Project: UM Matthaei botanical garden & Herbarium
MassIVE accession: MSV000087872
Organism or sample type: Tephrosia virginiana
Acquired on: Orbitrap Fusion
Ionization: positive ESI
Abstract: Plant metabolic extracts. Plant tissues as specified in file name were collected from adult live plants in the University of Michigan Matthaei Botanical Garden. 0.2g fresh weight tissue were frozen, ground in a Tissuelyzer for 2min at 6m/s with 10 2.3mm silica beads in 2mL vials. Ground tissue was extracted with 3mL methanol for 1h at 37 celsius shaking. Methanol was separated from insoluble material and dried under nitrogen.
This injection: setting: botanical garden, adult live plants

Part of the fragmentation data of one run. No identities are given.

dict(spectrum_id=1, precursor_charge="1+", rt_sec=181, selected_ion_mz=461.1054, masses=[70.923,77.053,201.016,219.027,243.026,268.073,272.282,273.037,291.047,309.058,335.938,335.977,371.072,381.095,415.911,424.948,425.043,461.105], heights=[2.1,2.1,10.5,15.2,7.6,3.5,2.7,3.6,40.6,73.0,3.0,8.2,12.6,2.6,2.7,3.6,2.7,100.0])

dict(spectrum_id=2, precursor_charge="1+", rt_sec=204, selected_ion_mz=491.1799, masses=[94.973,158.997,188.070,205.096,219.015,247.101,265.111,283.121,307.122,307.156,325.132,335.979,336.015,360.378,387.146,427.166,445.174,491.180], heights=[3.8,7.0,5.8,5.1,4.0,4.0,15.5,8.0,100.0,8.4,38.9,8.2,10.0,4.2,4.4,18.2,95.7,95.8])

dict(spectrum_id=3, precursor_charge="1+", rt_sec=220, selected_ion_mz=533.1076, masses=[94.022,172.806,247.060,275.054,285.037,287.054,335.942,335.978,336.011,379.079,407.075,453.146,465.495,515.097,533.109], heights=[3.9,4.7,65.5,5.1,5.5,100.0,6.9,9.3,7.1,6.6,29.0,4.2,4.8,8.9,28.0])

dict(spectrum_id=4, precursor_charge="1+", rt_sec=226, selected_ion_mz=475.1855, masses=[158.996,177.007,193.159,214.086,219.018,223.091,267.127,271.102,271.870,280.107,291.034,291.126,309.137,327.147,335.950,335.983,411.168,427.164,429.179,447.190,475.185], heights=[13.8,8.5,2.6,14.9,3.8,5.3,3.2,6.4,1.9,46.7,2.1,4.6,76.7,13.2,2.1,2.6,18.1,3.0,51.0,69.1,100.0])

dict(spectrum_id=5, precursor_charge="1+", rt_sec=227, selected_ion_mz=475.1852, masses=[98.976,133.101,158.997,177.007,205.002,219.017,237.027,265.022,267.127,280.106,285.136,291.126,309.137,327.148,369.158,411.170,429.179,447.190,475.185], heights=[3.3,1.9,11.1,6.3,1.9,2.6,2.5,2.3,4.0,11.2,3.1,4.4,93.6,17.9,2.7,16.6,44.2,72.3,100.0])

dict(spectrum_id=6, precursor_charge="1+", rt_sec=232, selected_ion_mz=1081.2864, masses=[123.044,127.039,139.039,144.081,217.097,247.060,257.046,259.060,271.059,287.055,289.071,299.054,301.071,407.076,409.090,425.087,437.086,449.087,451.101,467.094,533.109,543.092,557.107,561.102,575.120,577.132,695.138,713.150], heights=[5.5,11.0,4.4,38.7,45.1,12.2,4.3,7.0,7.1,100.0,9.0,7.7,6.8,6.0,12.0,53.7,11.5,6.6,7.1,5.3,19.2,11.0,5.4,10.0,5.2,8.2,18.6,22.4])

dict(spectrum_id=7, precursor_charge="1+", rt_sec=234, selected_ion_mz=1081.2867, masses=[127.038,139.039,144.081,163.039,217.097,247.059,259.060,271.060,275.054,287.055,289.071,299.055,301.070,407.077,409.093,425.086,437.083,449.086,451.102,467.098,533.106,543.093,557.104,561.104,577.135,695.139,697.153,713.149], heights=[9.8,4.6,37.9,6.3,37.4,15.1,4.4,7.5,3.8,100.0,7.5,10.9,4.3,6.6,8.7,50.3,8.8,4.4,3.9,7.2,8.9,8.9,4.4,8.8,7.9,16.3,4.0,22.0])

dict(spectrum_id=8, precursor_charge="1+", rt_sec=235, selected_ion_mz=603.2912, masses=[101.922,144.081,217.097,299.056,303.844,313.070,313.297,335.968,367.911,407.378,566.466], heights=[2.3,50.0,100.0,3.2,2.2,16.8,2.3,2.6,2.2,2.5,2.6])

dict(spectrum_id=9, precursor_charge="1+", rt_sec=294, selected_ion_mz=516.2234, masses=[193.085,205.086,249.112,303.086,339.123,341.102,357.133,365.137,383.148,401.159], heights=[2.6,9.0,4.0,16.5,3.6,2.2,27.8,2.5,16.8,100.0])

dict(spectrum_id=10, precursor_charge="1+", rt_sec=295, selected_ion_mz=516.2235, masses=[123.044,173.060,193.086,205.086,249.111,261.111,303.086,339.123,357.133,383.148,401.159,484.907], heights=[2.6,2.2,3.8,12.0,3.1,2.0,17.0,4.3,31.3,18.5,100.0,2.1])

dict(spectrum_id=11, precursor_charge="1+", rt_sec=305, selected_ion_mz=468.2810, masses=[85.029,86.097,104.107,184.073,450.223], heights=[2.2,3.9,81.8,100.0,9.8])

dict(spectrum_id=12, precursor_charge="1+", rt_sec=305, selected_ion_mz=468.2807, masses=[57.038,82.869,84.918,104.107,117.945,184.073,336.002,336.039,336.075,406.025,450.223], heights=[4.6,4.5,5.7,73.0,5.1,100.0,7.3,13.0,8.1,5.9,9.8])
